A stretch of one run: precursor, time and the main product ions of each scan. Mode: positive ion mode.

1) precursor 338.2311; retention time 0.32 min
m/z 59.0618 100% / 60.0646 20% / 60.0822 16% / 84.0793 2% / 149.0206 5% / 158.9926 2% / 219.0114 2% / 254.1470 2% / 255.1437 5% / 256.9585 8% / 279.0920 5% / 279.1510 4% / 280.0908 6% / 321.1891 4%

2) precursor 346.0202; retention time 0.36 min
m/z 115.1213 27% / 153.0705 15% / 194.0213 15% / 196.0366 24% / 214.0468 50% / 240.0264 17% / 242.0045 22% / 256.0197 14% / 258.0359 20% / 284.0143 73% / 285.9950 18% / 302.0249 100% / 328.0053 16% / 328.9990 14%

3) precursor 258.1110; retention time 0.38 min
m/z 93.9440 42% / 104.1069 43% / 116.8933 8% / 124.9996 15% / 140.0654 12% / 141.0716 9% / 160.0335 9% / 176.0068 94% / 176.0644 98% / 181.0853 18% / 200.0322 12% / 200.0681 10% / 223.0886 11% / 258.1119 100%

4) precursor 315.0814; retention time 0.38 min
m/z 112.8963 5% / 114.8927 10% / 135.0037 5% / 150.9761 100% / 202.9700 2% / 232.8045 2% / 232.9816 6% / 315.0854 3%

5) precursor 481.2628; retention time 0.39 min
m/z 136.9397 100% / 202.9691 7% / 218.9429 72% / 234.9167 20% / 284.9711 7% / 300.9465 70% / 316.9203 82% / 317.1165 3% / 382.9495 15% / 398.9235 13% / 481.2604 37%

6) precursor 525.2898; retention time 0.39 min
m/z 112.8962 5% / 114.8930 18% / 136.9381 5% / 202.9690 4% / 260.9278 4% / 262.9228 14% / 278.8971 35% / 284.9726 6% / 360.9015 5% / 360.9590 13% / 382.9524 4% / 426.9345 9% / 442.9073 24% / 525.2838 100%

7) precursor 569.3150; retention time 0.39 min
m/z 112.8947 10% / 114.8925 5% / 166.9524 7% / 276.9040 5% / 292.8720 10% / 300.9471 4% / 306.9140 5% / 307.0134 17% / 322.8854 5% / 330.9577 7% / 470.9207 6% / 471.0143 15% / 486.8866 4% / 569.3083 100%

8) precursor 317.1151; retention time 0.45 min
m/z 136.9405 100% / 218.9435 48% / 234.9174 22% / 317.1152 34%

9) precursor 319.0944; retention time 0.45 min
m/z 94.9296 1% / 136.9402 28% / 138.9378 48% / 218.9424 13% / 220.9010 2% / 220.9411 27% / 233.0363 2% / 234.9167 2% / 236.9154 13% / 258.9850 1% / 274.9120 3% / 319.0964 100%

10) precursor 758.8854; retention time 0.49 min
m/z 316.9209 44% / 373.1348 14% / 425.1330 100% / 453.1609 48% / 562.9365 20% / 562.9549 15% / 578.8958 50% / 594.8881 15% / 660.9055 16% / 698.8299 23% / 698.8915 39% / 698.9642 20% / 699.1400 16% / 758.8897 15%

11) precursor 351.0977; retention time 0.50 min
m/z 104.9908 4% / 186.9948 6% / 209.1585 3% / 268.1610 1% / 268.8307 2% / 268.9973 10% / 269.0348 2% / 269.0794 1% / 269.1037 1% / 291.0251 2% / 305.2029 2% / 333.1564 2% / 333.1924 2% / 351.0997 100%

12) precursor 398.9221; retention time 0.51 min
m/z 120.9633 2% / 136.9404 26% / 218.9409 17% / 234.9171 5% / 256.9608 4% / 300.9449 22% / 316.9195 13% / 317.0538 3% / 317.1133 100% / 338.9630 7% / 398.9245 17%

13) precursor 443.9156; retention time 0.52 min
m/z 278.9539 5% / 279.9603 8% / 349.2356 5% / 361.9562 12% / 362.1120 6% / 383.9786 88% / 386.2417 6% / 391.2716 4% / 405.9546 12% / 409.2014 4% / 409.2662 4% / 409.2921 12% / 409.3123 6% / 443.9136 100%

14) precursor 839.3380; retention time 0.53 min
m/z 425.1353 45% / 453.1657 100% / 839.3382 13%

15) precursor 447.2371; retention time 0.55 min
m/z 59.0636 57% / 119.0875 21% / 133.0658 53% / 279.1239 21% / 283.0500 100% / 297.1332 19% / 327.0940 37% / 365.0530 16% / 388.1810 19% / 411.2859 42% / 416.2106 39% / 429.1924 31% / 429.2950 33% / 430.1943 67%

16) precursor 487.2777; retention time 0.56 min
m/z 71.0621 6% / 73.0788 4% / 100.1149 2% / 101.1084 20% / 360.9943 3% / 367.1904 2% / 372.2353 2% / 389.1594 2% / 405.2001 2% / 469.3275 4% / 470.3297 2% / 470.3503 4% / 470.3667 2% / 487.2752 100%

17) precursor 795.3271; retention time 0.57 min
m/z 381.0364 2% / 381.1570 5% / 381.2112 3% / 381.3085 3% / 409.1622 73% / 437.1873 8% / 437.1980 2% / 438.2057 4% / 453.1689 100% / 454.1737 3% / 455.1656 4%

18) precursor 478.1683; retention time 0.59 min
m/z 119.0840 6% / 221.1541 5% / 258.0378 6% / 297.1053 5% / 425.3076 11% / 437.1971 8% / 443.3093 23% / 443.3320 4% / 450.1889 6% / 460.1966 20% / 461.2470 8% / 461.3105 26% / 461.3369 32% / 478.1647 100%

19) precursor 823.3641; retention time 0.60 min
m/z 409.1612 27% / 437.1930 100% / 453.1681 3% / 823.3646 38%

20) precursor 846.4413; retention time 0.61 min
m/z 119.0857 13% / 135.0805 5% / 281.1383 11% / 295.1175 3% / 397.2012 3% / 415.2101 100% / 432.2365 57% / 846.4381 21%

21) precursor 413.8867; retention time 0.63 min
m/z 88.1118 42% / 119.0833 35% / 135.0832 30% / 155.0732 24% / 219.1747 38% / 267.1245 100% / 285.1301 98% / 341.1796 59% / 341.2051 48% / 354.0270 36% / 361.2744 37% / 379.2553 25% / 379.2883 25% / 397.2564 51%

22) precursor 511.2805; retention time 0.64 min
m/z 96.9236 5% / 97.0773 52% / 415.2076 4% / 429.2409 3% / 437.1908 29% / 439.3205 4% / 450.9950 2% / 453.1697 100% / 457.3626 6% / 475.3770 3% / 476.3237 2% / 476.3461 7% / 494.2239 7% / 511.2824 89%

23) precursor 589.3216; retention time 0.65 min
m/z 158.0952 2% / 175.1182 100% / 425.1374 2% / 437.2023 3% / 438.2340 4% / 460.2842 3% / 529.0819 5% / 529.2249 5% / 589.3234 52%

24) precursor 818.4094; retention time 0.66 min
m/z 119.0863 8% / 135.0812 2% / 281.1360 4% / 295.1172 2% / 387.1834 29% / 404.2094 14% / 415.2107 100% / 432.2373 63% / 818.4150 40%

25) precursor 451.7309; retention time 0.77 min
m/z 119.0899 39% / 271.2416 34% / 334.3051 56% / 392.1026 41% / 392.1753 89% / 397.2976 41% / 398.3195 100% / 415.3202 52% / 416.3079 55% / 416.3199 52% / 417.3264 60% / 433.3251 67% / 434.8830 54% / 435.1479 94%

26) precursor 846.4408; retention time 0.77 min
m/z 119.0862 10% / 135.0808 3% / 281.1386 7% / 397.2011 2% / 415.2112 100% / 432.2379 33% / 846.4406 18%

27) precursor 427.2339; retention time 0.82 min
m/z 59.0628 19% / 133.0893 1% / 224.1660 1% / 224.1816 1% / 230.2460 1% / 261.2021 1% / 283.1729 1% / 344.9651 1% / 344.9888 1% / 356.2361 1% / 391.3175 1% / 409.3031 1% / 410.3190 3% / 427.2347 100%

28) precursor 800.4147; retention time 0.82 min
m/z 119.0851 8% / 281.1357 5% / 313.1199 12% / 369.1811 52% / 386.2094 26% / 386.2525 2% / 397.1953 2% / 415.2094 100% / 432.2373 26% / 437.1942 2% / 783.3954 2% / 800.4150 31%

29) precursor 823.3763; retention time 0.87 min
m/z 407.1827 8% / 408.1865 11% / 409.1721 41% / 409.2718 3% / 437.1928 100% / 438.1996 15% / 439.1952 9% / 453.1685 18% / 454.1668 5% / 455.1676 12% / 823.3802 82%

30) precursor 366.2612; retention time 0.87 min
m/z 88.0782 2% / 88.1137 100% / 149.0198 2% / 151.1028 3% / 223.1064 3% / 279.0891 3% / 331.2629 4% / 349.2943 5% / 366.2628 32%

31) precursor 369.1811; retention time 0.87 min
m/z 83.0504 10% / 133.0623 4% / 145.1006 3% / 147.1155 3% / 173.0975 5% / 175.0166 5% / 219.0972 3% / 219.1432 3% / 227.0441 4% / 257.0593 12% / 313.1191 100% / 351.2138 3% / 351.2958 2% / 369.1859 83%

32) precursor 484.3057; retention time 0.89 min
m/z 88.1133 27% / 230.2452 1% / 277.2143 1% / 333.2697 1% / 349.2728 1% / 389.3390 5% / 395.3239 1% / 403.3534 7% / 413.3398 9% / 431.3509 19% / 449.3592 22% / 467.3288 1% / 467.3679 14% / 484.3023 100%

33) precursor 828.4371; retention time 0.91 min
m/z 119.0852 13% / 135.0810 2% / 247.1315 3% / 263.1252 15% / 397.2000 82% / 413.1933 2% / 414.2280 100% / 415.2133 24% / 432.2368 20% / 437.1746 3% / 437.1950 17% / 438.2023 13%

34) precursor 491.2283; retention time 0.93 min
m/z 59.0634 13% / 317.2448 1% / 403.3448 1% / 419.3102 2% / 431.2265 2% / 431.3518 1% / 432.2074 1% / 437.3376 4% / 455.3501 7% / 456.2438 2% / 473.3598 10% / 474.3374 2% / 489.6650 3% / 491.2282 100%

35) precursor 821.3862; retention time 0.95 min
m/z 407.1810 94% / 423.1623 3% / 437.1913 100% / 453.1687 14% / 479.2429 4% / 821.3848 43%

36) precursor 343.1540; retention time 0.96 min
m/z 77.0393 2% / 105.0329 29% / 163.0747 100% / 175.0125 2% / 223.1561 5% / 227.0421 3% / 230.2446 4% / 241.9884 3% / 260.9579 5% / 261.1189 2% / 287.0760 3% / 301.1341 4% / 302.1424 25% / 327.0835 4%

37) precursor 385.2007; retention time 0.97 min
m/z 133.0638 100% / 156.0876 2% / 235.1342 6% / 251.1285 56% / 332.2611 2% / 350.2729 2% / 367.1964 6% / 385.2036 20%

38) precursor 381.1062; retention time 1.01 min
m/z 59.0651 2% / 102.1283 22% / 103.0877 4% / 103.1290 7% / 172.9430 2% / 239.1383 5% / 260.9573 17% / 321.1205 10% / 321.1477 6% / 338.9795 2% / 363.1910 3% / 363.2852 4% / 364.3014 2% / 381.1114 100%

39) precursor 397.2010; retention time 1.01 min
m/z 59.0615 2% / 107.0859 2% / 119.0851 58% / 129.0511 2% / 133.0661 4% / 135.0804 7% / 159.1134 4% / 199.1091 3% / 216.9586 2% / 261.1064 3% / 263.1289 45% / 274.2678 6% / 337.2006 7% / 397.1997 100%

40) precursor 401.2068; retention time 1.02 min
m/z 59.0632 40% / 88.1124 22% / 89.1152 6% / 133.0646 10% / 188.1224 5% / 233.1240 5% / 234.1184 12% / 239.1297 7% / 296.9530 13% / 319.1144 7% / 341.0985 10% / 383.2590 9% / 384.1884 5% / 401.2071 100%

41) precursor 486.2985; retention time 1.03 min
m/z 88.1132 24% / 173.1347 7% / 281.2509 4% / 389.3521 6% / 397.3483 5% / 405.3691 11% / 415.3535 44% / 433.3416 12% / 433.3684 39% / 451.3763 34% / 469.2576 15% / 469.3369 9% / 469.3878 49% / 486.2919 100%

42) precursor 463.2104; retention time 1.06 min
m/z 59.0633 6% / 227.0298 5% / 298.9670 6% / 380.2385 9% / 403.2057 6% / 410.3087 6% / 427.3112 10% / 427.3346 6% / 427.3475 5% / 433.1874 5% / 445.3224 14% / 446.1222 15% / 446.3411 7% / 463.2099 100%

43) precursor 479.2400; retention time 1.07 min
m/z 59.0636 1% / 88.1107 1% / 275.1957 2% / 303.1213 1% / 419.1887 28% / 419.2550 1% / 421.2000 1% / 425.3343 3% / 443.3497 4% / 461.3180 1% / 461.3801 1% / 462.2265 2% / 462.3141 1% / 479.2408 100%

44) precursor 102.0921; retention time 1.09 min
m/z 58.0682 2% / 60.0469 100% / 60.0829 16% / 102.0914 88%

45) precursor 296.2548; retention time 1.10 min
m/z 121.0280 3% / 149.0228 100% / 205.0847 14% / 279.1570 19% / 296.2551 13%

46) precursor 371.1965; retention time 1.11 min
m/z 59.0625 82% / 111.0453 3% / 119.0888 4% / 129.0481 3% / 145.1001 7% / 157.0962 6% / 185.1250 6% / 185.1382 4% / 221.1515 5% / 268.2555 6% / 275.2756 12% / 329.2260 3% / 354.2286 3% / 371.1971 100%

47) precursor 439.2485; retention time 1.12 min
m/z 101.1041 17% / 119.0847 100% / 135.1154 17% / 261.1057 74% / 338.2035 27% / 379.1398 50% / 393.3238 51% / 403.3089 63% / 403.3347 44% / 404.2728 44% / 421.3181 52% / 421.3361 34% / 422.3343 45% / 439.2535 91%

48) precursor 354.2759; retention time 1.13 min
m/z 88.1132 92% / 103.0779 5% / 123.0852 4% / 133.0664 4% / 170.0782 5% / 187.1064 4% / 253.1686 21% / 271.1544 5% / 294.2081 5% / 295.1881 14% / 312.1947 8% / 337.2367 10% / 337.2818 17% / 354.2729 100%

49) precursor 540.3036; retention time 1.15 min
m/z 104.1079 3% / 274.2744 30% / 441.3726 2% / 459.3635 2% / 459.3854 3% / 469.3656 2% / 477.3831 5% / 481.2310 33% / 487.3759 15% / 505.3854 6% / 522.4218 5% / 523.3957 8% / 523.4219 3% / 540.3052 100%

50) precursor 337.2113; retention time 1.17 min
m/z 59.0626 100% / 133.0639 5% / 159.1187 3% / 187.1105 3% / 279.0874 6% / 337.2109 88%

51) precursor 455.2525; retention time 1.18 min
m/z 59.0624 40% / 119.0854 6% / 263.1380 1% / 337.2241 2% / 391.3561 2% / 395.2032 3% / 397.2057 1% / 414.2646 1% / 419.3509 3% / 437.3287 1% / 437.3495 1% / 438.3307 4% / 455.2537 100%

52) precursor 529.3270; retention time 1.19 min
m/z 59.0639 5% / 133.0827 2% / 350.3263 3% / 352.2612 2% / 388.2531 1% / 440.3608 1% / 456.2796 2% / 458.3730 5% / 476.3697 7% / 493.3882 2% / 494.3912 14% / 512.4035 23% / 516.3149 2% / 529.3251 100%

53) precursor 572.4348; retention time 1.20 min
m/z 130.0991 6% / 184.0718 28% / 186.0768 3% / 239.1667 6% / 295.2230 5% / 501.3923 4% / 512.3254 14% / 513.1761 5% / 519.4000 4% / 519.4201 8% / 531.3290 6% / 537.4150 27% / 555.4184 35% / 572.4341 100%

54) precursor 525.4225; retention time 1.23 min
m/z 59.0617 19% / 71.0641 2% / 127.1088 3% / 385.2760 15% / 465.3059 11% / 466.2774 8% / 482.2293 4% / 489.3624 11% / 490.3685 9% / 507.3687 9% / 508.2608 3% / 508.2838 4% / 508.3557 5% / 525.4219 100%

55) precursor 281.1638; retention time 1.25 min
m/z 98.9778 2% / 121.0277 3% / 123.0330 4% / 149.0236 46% / 150.0266 74% / 151.0282 100% / 205.0885 5% / 206.0914 6% / 207.0912 18% / 239.1474 2% / 281.1638 24%

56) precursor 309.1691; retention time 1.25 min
m/z 59.0624 18% / 69.0378 7% / 105.0695 18% / 133.0658 100% / 159.1178 12% / 161.1031 8% / 184.0714 13% / 186.1836 7% / 231.0993 61% / 240.0986 10% / 249.1106 56% / 291.1786 9% / 292.2511 21% / 309.1645 41%

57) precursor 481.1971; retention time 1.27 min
m/z 59.0639 1% / 159.0798 1% / 277.2163 7% / 292.2308 1% / 295.2181 1% / 420.9623 2% / 421.1520 3% / 421.1940 2% / 435.3495 1% / 446.3413 5% / 464.2375 5% / 464.3333 1% / 464.3667 1% / 481.1976 100%

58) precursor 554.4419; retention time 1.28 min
m/z 279.2298 8% / 363.2893 9% / 403.3542 8% / 413.2753 16% / 465.3900 10% / 483.2486 11% / 483.3851 14% / 496.3269 24% / 501.3882 37% / 507.2455 18% / 519.4048 100% / 537.4100 88% / 542.3121 22% / 542.3389 21%

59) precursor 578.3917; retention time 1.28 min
m/z 104.1065 2% / 184.0724 14% / 502.3245 7% / 520.3376 100% / 578.3918 14%

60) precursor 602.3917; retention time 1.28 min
m/z 104.1076 2% / 184.0725 11% / 526.3286 6% / 544.3378 100% / 602.3892 17%

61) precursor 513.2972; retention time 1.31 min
m/z 59.0642 9% / 127.0968 4% / 281.2421 4% / 299.2566 4% / 317.2809 4% / 442.3770 7% / 453.1711 11% / 454.2327 10% / 460.3933 15% / 477.3869 5% / 478.4166 5% / 495.4086 5% / 496.4100 12% / 513.2986 100%

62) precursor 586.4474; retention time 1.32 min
m/z 89.0625 1% / 133.0845 5% / 177.1089 3% / 177.1197 1% / 371.2293 1% / 401.2268 1% / 415.2523 24% / 445.2365 3% / 527.2433 3% / 551.3992 4% / 551.4456 2% / 569.3888 3% / 569.4321 12% / 586.4489 100%

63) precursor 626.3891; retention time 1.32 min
m/z 104.1074 3% / 184.0727 8% / 461.2046 2% / 544.3127 2% / 550.3295 5% / 566.3219 2% / 568.3383 100% / 626.3801 14%

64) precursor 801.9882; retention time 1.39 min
m/z 104.1058 2% / 483.2474 22% / 518.3195 4% / 520.3422 3% / 542.3175 100% / 543.3215 14% / 566.3186 8% / 742.2882 2% / 801.9822 29%

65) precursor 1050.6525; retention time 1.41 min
m/z 483.2450 1% / 518.3168 2% / 520.3361 5% / 542.3192 11% / 543.3234 3% / 544.3365 1% / 558.2931 7% / 566.3125 2% / 582.2990 2% / 1038.6355 2% / 1039.6552 4% / 1039.6936 2% / 1040.6908 1% / 1050.6527 100%

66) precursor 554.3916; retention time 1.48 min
m/z 184.0731 37% / 478.3296 4% / 496.3395 100% / 519.4055 3% / 554.3953 18%

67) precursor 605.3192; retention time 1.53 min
m/z 59.0631 3% / 184.0733 9% / 518.3198 6% / 529.3535 5% / 534.3030 2% / 545.3008 3% / 546.3556 10% / 547.3592 100% / 605.3222 87%

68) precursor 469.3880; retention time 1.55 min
m/z 283.1740 3% / 284.1781 2% / 291.2322 13% / 309.2413 3% / 331.3358 3% / 349.3427 5% / 367.3551 11% / 391.3602 3% / 397.3466 8% / 405.3741 4% / 415.3554 62% / 433.3641 63% / 451.3825 9% / 469.3896 100%

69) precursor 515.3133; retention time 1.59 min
m/z 104.1076 9% / 162.9460 2% / 240.1011 2% / 313.2708 4% / 316.9527 1% / 419.1876 2% / 431.1859 4% / 475.2162 1% / 478.2662 4% / 478.3284 13% / 479.3322 2% / 485.7775 6% / 486.2734 2% / 515.3129 100%

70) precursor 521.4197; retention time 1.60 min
m/z 104.1068 13% / 124.9990 5% / 184.0724 71% / 185.0745 14% / 391.3617 10% / 461.2578 10% / 462.2511 28% / 467.3850 7% / 485.4041 9% / 503.3278 32% / 503.4025 17% / 503.4245 10% / 504.2454 8% / 521.4188 100%

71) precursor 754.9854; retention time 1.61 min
m/z 104.1086 5% / 184.0732 7% / 459.2465 15% / 478.3260 7% / 496.3397 74% / 497.3307 3% / 497.3501 5% / 518.3184 100% / 519.3298 10% / 599.4618 2% / 754.9937 48%

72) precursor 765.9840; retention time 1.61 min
m/z 459.2439 26% / 460.2527 4% / 518.3220 100% / 519.3267 14% / 765.9876 25%

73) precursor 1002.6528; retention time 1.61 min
m/z 104.1072 1% / 184.0734 1% / 478.3353 1% / 496.3392 7% / 510.3574 1% / 518.3228 3% / 534.2914 2% / 755.0000 1% / 755.4863 1% / 991.6752 16% / 992.6776 5% / 999.4550 1% / 999.9590 1% / 1002.6559 100%

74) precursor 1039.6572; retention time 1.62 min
m/z 459.2530 2% / 460.2447 1% / 485.2686 1% / 496.3348 1% / 518.3179 15% / 519.3197 4% / 520.3401 1% / 544.3387 4% / 1013.6383 1% / 1013.6683 1% / 1014.6483 1% / 1014.6807 1% / 1036.3174 1% / 1039.6654 100%

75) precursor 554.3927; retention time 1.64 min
m/z 104.1074 3% / 184.0731 13% / 478.3283 9% / 496.3384 100% / 554.3918 14%

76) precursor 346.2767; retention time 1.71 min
m/z 98.9852 12% / 115.1232 3% / 174.9919 4% / 196.0415 3% / 214.0527 6% / 252.9984 6% / 284.0195 8% / 302.0294 12% / 329.0061 23% / 329.0857 5% / 329.2035 3% / 329.2416 3% / 329.2697 3% / 346.2747 100%

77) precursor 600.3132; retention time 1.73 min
m/z 89.0606 3% / 104.1065 4% / 133.0854 8% / 177.1110 5% / 262.0793 2% / 313.2778 2% / 415.2543 27% / 437.2061 27% / 459.2472 35% / 518.3207 100% / 540.3066 14% / 583.4445 18%

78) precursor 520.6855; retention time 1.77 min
m/z 104.1081 26% / 124.9995 5% / 146.9786 5% / 184.0726 91% / 315.2763 7% / 460.2493 22% / 461.2527 100% / 485.2699 6% / 496.3353 15% / 497.3376 7% / 502.3243 33% / 503.3188 5% / 504.3408 6% / 518.3314 13%

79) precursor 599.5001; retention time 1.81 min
m/z 59.0623 11% / 104.1046 1% / 163.1068 1% / 321.2488 1% / 485.2466 1% / 497.3297 1% / 498.3378 1% / 526.2897 1% / 539.2844 1% / 539.3078 1% / 541.3600 1% / 544.3393 1% / 558.3542 1% / 599.4973 100%

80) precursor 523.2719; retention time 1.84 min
m/z 86.0978 4% / 104.1075 23% / 105.1105 6% / 125.0000 6% / 166.0617 2% / 184.0735 100% / 185.0763 33% / 258.1107 2% / 340.2925 6% / 446.2737 4% / 505.3499 66% / 521.6974 5%

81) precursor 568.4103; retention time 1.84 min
m/z 184.0733 25% / 492.3430 5% / 509.2672 6% / 510.3557 100% / 568.4077 15%

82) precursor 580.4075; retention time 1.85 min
m/z 104.1078 2% / 184.0727 11% / 504.3428 7% / 522.3553 100% / 580.4086 15%

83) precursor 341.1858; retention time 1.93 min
m/z 59.0630 3% / 152.0617 3% / 153.0694 3% / 166.0802 3% / 182.0720 2% / 215.0345 2% / 281.1656 2% / 301.1383 1% / 306.2320 1% / 323.2219 1% / 324.1145 4% / 324.2695 4% / 324.3025 2% / 341.1874 100%

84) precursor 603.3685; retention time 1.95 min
m/z 301.1385 27% / 323.1897 3% / 325.2101 100% / 433.7640 2% / 545.3434 8% / 603.3660 72%

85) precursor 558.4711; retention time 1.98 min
m/z 189.1607 9% / 225.1860 19% / 243.1933 10% / 245.2261 14% / 261.2071 20% / 263.2361 22% / 281.2462 100% / 299.2601 22% / 317.2708 62% / 505.4269 61% / 523.4353 79% / 540.3118 9% / 541.4449 46% / 558.4667 67%

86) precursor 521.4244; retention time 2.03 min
m/z 104.1080 8% / 184.0724 15% / 313.1193 10% / 314.1228 12% / 401.1943 19% / 448.1962 21% / 462.2454 8% / 465.1771 12% / 467.3860 18% / 485.3915 8% / 503.4076 78% / 504.2612 63% / 510.3451 12% / 521.4206 100%

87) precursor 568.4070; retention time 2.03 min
m/z 104.1072 3% / 184.0731 12% / 492.3463 6% / 510.3564 100% / 568.4088 17%

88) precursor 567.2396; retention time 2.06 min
m/z 59.0631 12% / 104.1025 2% / 319.1921 3% / 507.2846 11% / 508.3771 5% / 509.3763 6% / 509.4018 6% / 526.2350 7% / 532.4404 8% / 549.4392 5% / 549.4677 4% / 550.4230 4% / 550.4614 3% / 567.2408 100%

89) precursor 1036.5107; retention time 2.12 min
m/z 119.0851 4% / 307.1180 2% / 397.2012 6% / 411.1801 4% / 506.3598 5% / 531.2753 100% / 547.2720 3% / 548.2993 52% / 1036.5128 45%

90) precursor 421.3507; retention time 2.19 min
m/z 59.0649 11% / 137.1273 6% / 231.0143 6% / 239.1453 56% / 256.9953 36% / 279.2147 35% / 305.0860 6% / 313.9993 10% / 338.2263 10% / 361.1520 18% / 361.1724 11% / 361.2181 100% / 375.3576 7% / 403.3622 24%

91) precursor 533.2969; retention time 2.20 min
m/z 119.0849 100% / 120.0891 45% / 121.0921 9% / 133.0649 25% / 134.0670 11% / 235.1453 8% / 237.1607 9% / 263.1258 8% / 264.1297 8% / 309.1248 9% / 399.2007 9% / 412.1832 12% / 413.1908 7% / 474.2673 47%

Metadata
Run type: pooled QC
Method: QTOF positive mode
Dataset: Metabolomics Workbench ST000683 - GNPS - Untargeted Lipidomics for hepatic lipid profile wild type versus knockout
